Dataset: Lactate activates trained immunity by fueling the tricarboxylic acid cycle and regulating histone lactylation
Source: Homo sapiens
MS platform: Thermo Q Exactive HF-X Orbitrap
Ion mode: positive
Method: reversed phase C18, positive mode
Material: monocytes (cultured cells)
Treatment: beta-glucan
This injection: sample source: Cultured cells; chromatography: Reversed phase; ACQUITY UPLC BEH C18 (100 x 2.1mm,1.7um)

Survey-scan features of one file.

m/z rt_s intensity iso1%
398.2894 481 1.3e5 20
299.1999 481 9.4e4 -
323.1999 481 8.8e4 18
318.2139 481 8.4e4 -
390.3206 481 3.5e4 -
243.1741 481 3.0e4 -
169.0858 481 2.6e4 -
217.0681 481 1.7e4 -
209.1169 481 1.6e4 -
242.2112 483 2.7e5 -
310.2348 483 2.0e5 -
193.1587 483 1.1e5 -
319.2949 483 7.4e4 -
328.6275 483 4.2e4 -
319.6413 483 4.1e4 -
251.1254 483 3.7e4 -
327.6274 483 2.6e4 -
399.1220 484 2.1e5 -
303.1950 484 2.1e5 20
343.1874 484 2.0e5 -
245.1744 484 1.9e5 -
237.1458 484 1.8e5 -
211.1691 484 1.5e5 13
155.1430 484 1.3e5 -
215.1640 484 1.1e5 -
267.1561 484 1.0e5 -
259.1900 484 8.0e4 -
167.1430 484 6.9e4 -
345.2030 484 5.4e4 -
251.1636 484 4.2e4 -
305.2105 484 3.9e4 -
286.2737 484 3.7e4 -
315.1949 484 3.5e4 -
267.1739 484 1.7e4 -
165.1637 484 1.6e4 -
319.1891 486 1.4e5 -
237.1847 486 8.5e4 -
337.2003 486 5.0e4 -
361.1980 486 3.0e4 -
186.1852 486 2.8e4 -
